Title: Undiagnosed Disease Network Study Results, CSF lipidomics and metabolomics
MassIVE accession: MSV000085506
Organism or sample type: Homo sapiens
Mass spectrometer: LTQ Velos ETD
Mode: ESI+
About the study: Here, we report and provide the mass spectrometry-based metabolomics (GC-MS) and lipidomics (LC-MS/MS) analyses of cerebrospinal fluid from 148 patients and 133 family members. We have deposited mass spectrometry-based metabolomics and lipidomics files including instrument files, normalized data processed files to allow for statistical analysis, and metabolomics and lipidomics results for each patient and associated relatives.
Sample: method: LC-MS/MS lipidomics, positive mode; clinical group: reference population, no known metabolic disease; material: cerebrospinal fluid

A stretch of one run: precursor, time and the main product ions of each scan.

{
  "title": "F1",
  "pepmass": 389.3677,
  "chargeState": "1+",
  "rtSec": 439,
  "peak_mz": [133.096, 162.156, 179.163, 298.315, 325.343, 329.298, 331.153, 333.243, 342.406, 343.337, 371.330, 372.346],
  "intensity": [84, 13, 19, 8, 18, 4, 3, 2, 5, 100, 67, 52]
}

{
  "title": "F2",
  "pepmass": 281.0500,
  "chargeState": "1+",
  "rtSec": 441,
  "peak_mz": [123.162, 137.141, 149.178, 151.170, 153.037, 168.204, 181.155, 185.108, 193.172, 206.079, 207.124, 209.225, 221.086, 223.169, 225.178, 235.215, 239.259, 245.084, 246.150, 253.194, 263.174, 264.331],
  "intensity": [8, 4, 4, 4, 4, 5, 4, 4, 11, 12, 21, 4, 17, 9, 10, 11, 5, 21, 5, 6, 100, 14]
}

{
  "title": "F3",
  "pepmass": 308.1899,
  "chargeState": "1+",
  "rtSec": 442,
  "peak_mz": [102.142, 129.045, 171.082, 176.202, 218.154, 267.202, 272.270, 285.134, 289.351, 290.211, 291.189],
  "intensity": [4, 17, 26, 41, 28, 100, 6, 17, 3, 49, 9]
}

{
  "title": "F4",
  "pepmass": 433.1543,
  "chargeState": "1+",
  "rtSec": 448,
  "peak_mz": [159.176, 215.223, 222.984, 226.960, 244.956, 271.204, 279.073, 321.017, 326.666, 335.184, 377.072, 377.771, 401.248],
  "intensity": [4, 13, 10, 2, 14, 6, 33, 35, 3, 39, 100, 2, 3]
}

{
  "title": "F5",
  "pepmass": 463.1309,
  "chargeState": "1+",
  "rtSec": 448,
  "peak_mz": [136.957, 163.117, 164.124, 178.171, 247.718, 268.264, 290.283, 294.239, 311.142, 323.135, 367.208, 405.137, 408.953, 431.174, 432.970],
  "intensity": [10, 100, 35, 11, 13, 12, 11, 9, 20, 10, 20, 9, 10, 41, 12]
}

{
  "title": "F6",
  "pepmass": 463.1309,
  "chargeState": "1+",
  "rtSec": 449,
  "peak_mz": [163.099, 164.172, 179.112, 229.237, 311.295, 356.104, 373.348, 375.212, 401.342, 402.422, 403.210, 404.143, 405.224, 407.263, 417.307, 419.429, 422.223, 427.391, 431.313, 444.432, 445.386, 446.249],
  "intensity": [12, 5, 5, 5, 5, 9, 5, 7, 11, 11, 27, 6, 16, 6, 6, 8, 5, 9, 22, 22, 100, 11]
}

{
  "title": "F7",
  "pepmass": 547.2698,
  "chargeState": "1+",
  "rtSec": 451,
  "peak_mz": [237.236, 263.138, 294.984, 319.138, 320.000, 341.212, 459.367, 470.560, 471.486, 475.398, 487.180, 489.265, 490.519, 491.312, 503.650, 508.973, 511.434, 528.558, 529.407, 530.384, 538.346, 539.147],
  "intensity": [3, 3, 2, 3, 4, 2, 2, 3, 4, 3, 14, 9, 10, 100, 3, 3, 4, 7, 67, 45, 3, 4]
}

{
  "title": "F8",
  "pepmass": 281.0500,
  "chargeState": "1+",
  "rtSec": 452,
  "peak_mz": [83.097, 111.045, 121.148, 137.178, 151.116, 155.122, 165.095, 183.152, 193.128, 205.112, 206.150, 207.173, 209.130, 221.131, 222.975, 225.191, 235.155, 239.044, 245.301, 253.157, 263.244, 264.246],
  "intensity": [4, 5, 4, 9, 5, 4, 5, 4, 6, 7, 9, 20, 4, 9, 9, 7, 12, 7, 24, 5, 100, 17]
}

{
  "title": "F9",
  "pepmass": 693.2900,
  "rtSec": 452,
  "peak_mz": [151.016, 181.026, 260.993, 441.012],
  "intensity": [6, 53, 15, 100]
}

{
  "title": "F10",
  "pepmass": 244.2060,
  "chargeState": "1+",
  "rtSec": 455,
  "peak_mz": [62.077, 112.127, 133.024, 144.095, 147.032, 151.023, 155.197, 162.951, 167.183, 172.078, 176.181, 183.086, 185.034, 188.089, 198.153, 199.149, 201.936, 209.138, 216.248, 216.924, 226.214, 227.223],
  "intensity": [11, 8, 8, 5, 10, 11, 5, 10, 14, 3, 3, 7, 15, 5, 7, 7, 6, 21, 13, 4, 100, 42]
}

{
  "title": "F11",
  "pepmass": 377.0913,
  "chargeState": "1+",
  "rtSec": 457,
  "peak_mz": [89.127, 133.005, 151.102, 177.110, 195.087, 215.094, 223.120, 245.188, 261.033, 271.310, 279.098, 289.173, 315.240, 317.166, 319.085, 320.394, 321.003, 331.169, 333.233, 341.233, 359.159, 360.209],
  "intensity": [5, 7, 2, 4, 52, 5, 9, 3, 2, 5, 41, 2, 3, 6, 2, 6, 100, 3, 4, 5, 30, 4]
}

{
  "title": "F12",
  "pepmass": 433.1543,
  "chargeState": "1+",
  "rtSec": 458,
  "peak_mz": [159.077, 215.109, 223.036, 244.972, 271.294, 279.050, 321.012, 326.787, 335.187, 377.090, 415.377],
  "intensity": [2, 8, 9, 9, 5, 26, 30, 3, 50, 100, 3]
}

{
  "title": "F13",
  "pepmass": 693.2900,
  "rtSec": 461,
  "peak_mz": [151.016, 181.026, 260.993, 441.012],
  "intensity": [6, 48, 14, 100]
}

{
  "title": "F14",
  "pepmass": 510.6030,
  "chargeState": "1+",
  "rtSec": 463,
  "peak_mz": [133.084, 134.091, 150.086, 162.111, 163.117, 164.123, 191.090, 192.096, 193.102, 209.123, 210.129, 211.133, 255.232],
  "intensity": [6, 4, 3, 8, 49, 32, 40, 100, 35, 3, 60, 2, 24]
}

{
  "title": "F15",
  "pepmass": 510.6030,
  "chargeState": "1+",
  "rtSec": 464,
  "peak_mz": [150.052, 162.063, 163.076, 164.091, 191.067, 192.080, 193.065, 210.110, 211.073, 255.210, 462.669, 491.582, 492.668, 493.391],
  "intensity": [3, 4, 13, 4, 16, 38, 16, 100, 6, 7, 3, 41, 79, 48]
}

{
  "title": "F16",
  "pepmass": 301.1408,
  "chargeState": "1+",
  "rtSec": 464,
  "peak_mz": [151.142, 175.092, 177.133, 179.109, 201.218, 203.201, 205.240, 213.222, 215.270, 217.242, 229.140, 231.276, 241.131, 243.246, 245.212, 255.306, 259.307, 265.246, 273.247, 283.217, 284.112, 301.137],
  "intensity": [2, 2, 2, 2, 2, 3, 2, 2, 2, 2, 1, 6, 5, 3, 3, 11, 3, 3, 8, 29, 3, 100]
}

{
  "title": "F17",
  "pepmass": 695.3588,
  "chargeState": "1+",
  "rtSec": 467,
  "peak_mz": [260.954, 290.169, 377.102, 441.135, 442.172, 443.149, 475.498, 477.479, 533.204, 569.360, 571.168, 607.612, 613.594, 634.818, 637.650, 640.529, 649.549, 656.872, 659.355, 677.608, 686.684, 689.339],
  "intensity": [3, 3, 2, 73, 100, 47, 3, 4, 2, 9, 3, 2, 4, 6, 3, 2, 2, 9, 9, 2, 97, 3]
}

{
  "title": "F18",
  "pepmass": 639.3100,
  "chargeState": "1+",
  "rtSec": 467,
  "peak_mz": [337.025, 338.028, 339.030, 393.088, 394.091, 395.092, 470.122, 471.124, 525.180, 526.185, 527.187, 582.248, 583.250, 639.314],
  "intensity": [3, 3, 2, 5, 9, 7, 2, 4, 3, 16, 30, 26, 100, 15]
}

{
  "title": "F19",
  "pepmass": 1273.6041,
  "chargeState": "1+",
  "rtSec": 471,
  "peak_mz": [337.020, 393.086, 469.108, 525.180, 526.164, 581.243, 637.306, 741.255],
  "intensity": [4, 8, 4, 26, 2, 100, 23, 2]
}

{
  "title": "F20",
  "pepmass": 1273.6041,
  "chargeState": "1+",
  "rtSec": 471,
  "peak_mz": [469.101, 525.160, 581.223, 637.282, 637.941],
  "intensity": [2, 13, 37, 100, 2]
}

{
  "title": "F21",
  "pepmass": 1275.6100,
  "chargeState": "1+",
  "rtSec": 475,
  "peak_mz": [469.218, 525.200, 526.181, 527.165, 581.274, 582.260, 583.258, 637.322, 638.326, 639.351],
  "intensity": [3, 10, 13, 6, 31, 36, 24, 64, 100, 69]
}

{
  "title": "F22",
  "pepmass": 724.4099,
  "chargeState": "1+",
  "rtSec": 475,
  "peak_mz": [327.382, 336.365, 350.123, 421.129, 423.142, 424.173, 441.130, 469.550, 477.106, 533.297, 607.434, 621.194, 637.688, 638.347, 656.309, 664.171, 666.367, 690.551, 705.403, 706.635, 707.518, 708.252],
  "intensity": [8, 10, 12, 21, 9, 10, 16, 26, 20, 19, 10, 22, 77, 100, 15, 68, 10, 28, 41, 55, 42, 16]
}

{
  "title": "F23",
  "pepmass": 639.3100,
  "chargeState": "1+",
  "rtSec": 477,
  "peak_mz": [337.024, 338.028, 339.029, 393.087, 394.091, 395.092, 470.120, 471.124, 525.176, 526.184, 527.187, 582.247, 583.250, 639.313],
  "intensity": [3, 4, 2, 5, 8, 8, 2, 3, 2, 15, 31, 23, 100, 14]
}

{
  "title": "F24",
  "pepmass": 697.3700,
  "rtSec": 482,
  "peak_mz": [625.991, 637.302, 638.356, 659.320, 660.277, 661.595, 679.658, 680.503, 688.827],
  "intensity": [18, 100, 16, 12, 4, 3, 6, 3, 14]
}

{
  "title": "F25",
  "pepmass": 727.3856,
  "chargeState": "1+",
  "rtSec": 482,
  "peak_mz": [130.014, 186.959, 274.102, 300.858, 313.121, 352.831, 369.183, 380.870, 469.092, 557.206, 558.181, 613.270, 648.114, 669.333, 670.339, 727.380],
  "intensity": [2, 2, 2, 2, 4, 2, 38, 2, 3, 20, 2, 82, 2, 100, 3, 4]
}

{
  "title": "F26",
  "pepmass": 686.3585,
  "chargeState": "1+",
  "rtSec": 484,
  "peak_mz": [133.085, 227.172, 230.095, 245.097, 255.231, 290.344, 307.700, 369.183, 386.210, 401.209, 569.402, 571.406, 668.438],
  "intensity": [25, 16, 25, 21, 32, 16, 15, 24, 100, 73, 40, 65, 21]
}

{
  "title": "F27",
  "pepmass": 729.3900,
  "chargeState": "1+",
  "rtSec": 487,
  "peak_mz": [199.914, 252.291, 313.123, 362.950, 369.183, 370.187, 371.190, 448.241, 470.914, 525.167, 557.203, 558.211, 559.220, 611.325, 613.271, 614.274, 615.275, 669.330, 670.336, 671.338, 704.651, 724.208],
  "intensity": [4, 4, 6, 4, 23, 22, 6, 3, 3, 5, 12, 17, 5, 3, 21, 70, 31, 16, 100, 51, 4, 3]
}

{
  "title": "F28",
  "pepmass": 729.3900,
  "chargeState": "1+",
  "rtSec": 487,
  "peak_mz": [669.463, 670.368, 671.341],
  "intensity": [20, 100, 18]
}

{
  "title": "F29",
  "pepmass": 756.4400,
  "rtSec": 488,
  "peak_mz": [133.087, 179.149, 284.142, 369.183, 383.382, 410.961, 512.943, 515.756, 557.204, 613.269, 669.333, 756.430],
  "intensity": [7, 3, 4, 11, 4, 5, 4, 4, 7, 57, 100, 16]
}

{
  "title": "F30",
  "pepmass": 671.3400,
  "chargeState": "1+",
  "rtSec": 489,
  "peak_mz": [181.026, 182.030, 189.031, 227.047, 245.094, 246.098, 283.110, 284.113, 313.121, 314.124, 315.126, 369.183, 370.187, 371.189, 502.147, 557.207, 558.211, 559.214, 613.269, 614.274, 615.276, 671.339],
  "intensity": [25, 6, 4, 3, 8, 5, 11, 9, 26, 23, 7, 68, 91, 27, 4, 14, 57, 32, 12, 100, 66, 38]
}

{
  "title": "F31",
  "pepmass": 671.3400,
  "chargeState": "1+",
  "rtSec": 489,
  "peak_mz": [369.225, 370.215, 558.247, 559.213, 613.709, 614.378, 615.198],
  "intensity": [5, 6, 6, 2, 25, 100, 40]
}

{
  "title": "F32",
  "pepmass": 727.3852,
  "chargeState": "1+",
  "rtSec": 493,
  "peak_mz": [91.087, 108.026, 176.787, 197.970, 202.227, 215.187, 248.880, 286.095, 286.126, 322.747, 346.322, 363.193, 369.184, 397.400, 467.372, 557.204, 570.020, 613.271, 614.281, 663.634, 669.333],
  "intensity": [5, 5, 4, 4, 4, 5, 4, 4, 6, 6, 5, 5, 36, 5, 5, 14, 5, 80, 4, 6, 100]
}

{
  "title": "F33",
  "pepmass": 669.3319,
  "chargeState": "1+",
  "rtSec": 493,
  "peak_mz": [181.026, 189.031, 227.047, 245.094, 283.110, 313.121, 339.172, 353.188, 369.183, 383.199, 501.144, 557.207, 613.270, 669.333],
  "intensity": [17, 3, 3, 7, 12, 29, 2, 3, 100, 3, 4, 56, 97, 45]
}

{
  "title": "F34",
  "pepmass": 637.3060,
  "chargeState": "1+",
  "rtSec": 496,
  "peak_mz": [337.025, 393.087, 469.118, 525.181, 581.244, 637.306],
  "intensity": [7, 17, 5, 38, 100, 15]
}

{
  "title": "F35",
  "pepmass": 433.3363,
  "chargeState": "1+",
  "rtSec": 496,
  "peak_mz": [133.084, 134.091, 136.106, 162.111, 163.095, 163.117, 164.101, 173.079, 174.085, 190.106, 191.112, 192.096, 204.099, 205.106, 206.112, 223.138, 372.310, 373.316, 414.321, 415.330],
  "intensity": [3, 4, 4, 19, 4, 67, 5, 2, 2, 4, 9, 4, 5, 100, 96, 64, 6, 23, 3, 4]
}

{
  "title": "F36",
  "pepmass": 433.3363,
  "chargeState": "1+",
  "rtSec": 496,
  "peak_mz": [205.151, 206.148, 223.176, 372.360, 373.341, 400.352, 401.314, 414.363, 415.368],
  "intensity": [15, 12, 100, 6, 16, 22, 58, 9, 15]
}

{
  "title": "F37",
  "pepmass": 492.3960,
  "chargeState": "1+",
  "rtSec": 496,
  "peak_mz": [105.958, 161.206, 167.832, 180.852, 198.891, 274.798, 307.104, 320.709, 337.750, 375.978, 427.366, 433.273],
  "intensity": [15, 16, 15, 17, 17, 18, 17, 19, 18, 19, 19, 100]
}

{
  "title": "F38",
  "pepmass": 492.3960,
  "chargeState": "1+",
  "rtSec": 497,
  "peak_mz": [140.982, 245.111, 354.274, 362.303, 372.164, 377.148, 380.387, 392.940, 407.102, 429.112, 432.263, 433.383, 434.262, 435.017, 447.388, 456.207, 457.393, 472.300, 473.354, 474.349, 475.263, 476.032],
  "intensity": [9, 11, 10, 9, 12, 12, 11, 16, 9, 17, 29, 76, 66, 10, 83, 22, 13, 13, 40, 76, 100, 22]
}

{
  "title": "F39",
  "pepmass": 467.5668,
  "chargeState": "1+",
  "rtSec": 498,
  "peak_mz": [120.081, 121.087, 167.093, 168.097],
  "intensity": [35, 52, 100, 3]
}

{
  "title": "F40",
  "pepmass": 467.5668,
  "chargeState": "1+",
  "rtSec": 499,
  "peak_mz": [120.071, 121.090, 167.081, 168.081],
  "intensity": [17, 23, 100, 4]
}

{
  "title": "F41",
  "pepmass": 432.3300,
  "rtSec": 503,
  "peak_mz": [120.082, 166.065, 204.094, 205.075, 222.118, 371.324, 372.308, 373.206, 386.363, 399.313, 400.310, 413.315, 414.326, 415.204],
  "intensity": [9, 46, 9, 18, 100, 3, 15, 4, 8, 12, 65, 5, 30, 8]
}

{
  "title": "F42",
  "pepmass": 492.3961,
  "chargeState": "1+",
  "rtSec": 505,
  "peak_mz": [264.143, 264.999, 305.103, 382.845, 404.363, 414.345, 420.316, 432.238, 433.178, 434.412, 447.451, 449.062, 455.733, 457.331, 464.291, 473.440, 474.343, 475.279, 475.998, 477.034, 483.315, 484.252],
  "intensity": [13, 16, 17, 17, 13, 16, 16, 50, 46, 27, 57, 14, 17, 27, 17, 62, 64, 72, 23, 29, 100, 18]
}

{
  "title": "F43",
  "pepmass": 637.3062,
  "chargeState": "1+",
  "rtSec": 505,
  "peak_mz": [337.025, 393.087, 469.118, 525.181, 581.244, 637.306],
  "intensity": [7, 16, 4, 39, 100, 18]
}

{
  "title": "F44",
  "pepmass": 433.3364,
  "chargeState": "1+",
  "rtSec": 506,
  "peak_mz": [133.081, 163.126, 164.145, 166.085, 167.049, 205.093, 206.100, 207.083, 223.123, 224.101, 373.344, 374.307, 401.309, 402.287, 414.814, 415.458, 416.395, 417.164],
  "intensity": [7, 3, 3, 5, 4, 12, 22, 9, 80, 100, 9, 20, 39, 94, 4, 26, 38, 5]
}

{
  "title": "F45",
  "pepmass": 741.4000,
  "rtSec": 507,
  "peak_mz": [369.184, 599.258, 627.285, 683.348, 741.401],
  "intensity": [10, 3, 30, 100, 29]
}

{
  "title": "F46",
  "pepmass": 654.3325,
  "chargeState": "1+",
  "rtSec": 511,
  "peak_mz": [569.145, 596.403, 598.388, 615.851, 618.158, 636.424, 637.382],
  "intensity": [2, 5, 2, 2, 2, 8, 100]
}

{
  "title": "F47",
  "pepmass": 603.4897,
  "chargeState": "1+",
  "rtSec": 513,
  "peak_mz": [102.091, 128.107, 163.117, 164.124, 184.170, 202.181, 311.270, 312.276, 323.270, 324.277, 373.316, 374.322, 401.311, 444.354, 445.360, 502.395, 503.401, 603.491],
  "intensity": [2, 3, 3, 3, 75, 3, 3, 4, 4, 2, 3, 4, 3, 9, 18, 7, 100, 78]
}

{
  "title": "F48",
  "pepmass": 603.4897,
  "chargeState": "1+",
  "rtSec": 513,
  "peak_mz": [184.153, 202.182, 323.298, 444.390, 445.353, 502.423, 503.401, 504.028, 585.503, 603.487],
  "intensity": [26, 3, 2, 5, 15, 8, 100, 3, 4, 65]
}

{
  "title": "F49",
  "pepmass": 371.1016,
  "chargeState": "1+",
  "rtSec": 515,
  "peak_mz": [146.093, 149.045, 266.999, 268.978, 281.052, 285.010, 299.062, 339.039, 355.070],
  "intensity": [11, 6, 62, 5, 11, 100, 7, 4, 88]
}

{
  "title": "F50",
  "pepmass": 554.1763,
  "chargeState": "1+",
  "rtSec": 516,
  "peak_mz": [113.884, 133.086, 159.006, 262.068, 264.303, 290.354, 291.822, 299.807, 374.332, 424.890, 492.374],
  "intensity": [78, 100, 91, 79, 64, 78, 66, 87, 70, 75, 75]
}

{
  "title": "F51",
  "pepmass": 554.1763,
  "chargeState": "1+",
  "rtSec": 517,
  "peak_mz": [326.267, 371.171, 381.222, 449.310, 453.426, 455.114, 469.069, 469.912, 491.150, 493.438, 494.150, 495.214, 496.403, 511.446, 515.325, 518.485, 519.197, 522.601, 535.301, 536.367, 537.355, 545.341],
  "intensity": [12, 70, 5, 6, 8, 7, 7, 6, 18, 23, 26, 11, 22, 5, 9, 12, 24, 8, 33, 59, 100, 6]
}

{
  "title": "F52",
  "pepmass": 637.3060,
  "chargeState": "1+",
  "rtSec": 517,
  "peak_mz": [337.024, 393.087, 469.118, 525.181, 581.244, 637.306],
  "intensity": [7, 16, 4, 39, 100, 14]
}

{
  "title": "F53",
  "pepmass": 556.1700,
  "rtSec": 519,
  "peak_mz": [312.207, 313.182, 328.839, 345.995, 371.245, 372.107, 373.032, 438.111, 452.538, 471.053, 496.086, 497.106, 498.177, 520.270, 521.200, 526.429, 529.388, 536.598, 537.584, 538.440, 539.360, 547.811],
  "intensity": [7, 7, 6, 6, 15, 5, 21, 7, 7, 13, 18, 6, 8, 10, 15, 6, 5, 6, 21, 45, 100, 13]
}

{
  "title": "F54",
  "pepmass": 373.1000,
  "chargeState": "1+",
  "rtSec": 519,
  "peak_mz": [125.917, 149.046, 151.043, 186.058, 206.184, 211.898, 266.999, 268.001, 268.996, 270.126, 270.974, 282.060, 283.048, 283.263, 284.267, 285.010, 286.011, 287.007, 301.060, 357.068, 367.274],
  "intensity": [3, 4, 3, 3, 2, 3, 17, 9, 57, 2, 3, 3, 12, 64, 16, 24, 19, 100, 5, 82, 2]
}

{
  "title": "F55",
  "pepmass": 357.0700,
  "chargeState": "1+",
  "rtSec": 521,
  "peak_mz": [114.017, 123.133, 133.157, 146.154, 253.091, 256.220, 266.913, 267.951, 268.967, 269.966, 270.942, 284.993, 286.004, 287.011, 297.079, 299.051, 321.178, 339.185, 340.139, 341.064],
  "intensity": [3, 2, 6, 4, 2, 2, 36, 61, 100, 5, 8, 10, 15, 22, 4, 3, 4, 11, 5, 7]
}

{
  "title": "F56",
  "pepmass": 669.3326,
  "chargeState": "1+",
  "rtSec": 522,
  "peak_mz": [181.027, 189.032, 227.048, 245.095, 283.110, 313.121, 339.173, 353.188, 369.184, 383.199, 501.146, 557.208, 613.271, 614.280, 669.334],
  "intensity": [18, 3, 3, 8, 12, 32, 3, 3, 100, 3, 4, 55, 93, 2, 41]
}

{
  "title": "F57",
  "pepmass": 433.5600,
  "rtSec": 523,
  "peak_mz": [114.066, 133.083, 133.107],
  "intensity": [4, 100, 3]
}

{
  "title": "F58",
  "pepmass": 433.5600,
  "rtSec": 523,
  "peak_mz": [114.105, 133.010, 134.074, 215.250, 223.094, 244.982, 279.148, 321.100, 335.178, 373.226, 377.053, 378.091, 401.389, 415.384, 416.264],
  "intensity": [5, 100, 2, 3, 6, 2, 5, 10, 7, 3, 18, 2, 4, 25, 4]
}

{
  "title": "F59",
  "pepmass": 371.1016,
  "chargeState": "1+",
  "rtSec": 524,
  "peak_mz": [146.093, 149.045, 160.108, 267.000, 268.978, 281.052, 285.010, 299.062, 339.040, 355.070],
  "intensity": [15, 6, 7, 65, 4, 11, 100, 6, 3, 84]
}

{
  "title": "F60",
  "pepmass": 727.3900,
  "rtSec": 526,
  "peak_mz": [339.377, 479.190, 583.549, 613.318, 615.396, 627.428, 640.672, 642.289, 645.372, 651.381, 665.339, 667.392, 668.742, 669.419, 671.341, 683.361, 691.486, 698.050, 706.545, 708.471, 709.667, 710.627],
  "intensity": [7, 8, 7, 8, 8, 10, 9, 20, 11, 14, 10, 31, 18, 100, 8, 17, 10, 14, 8, 8, 26, 19]
}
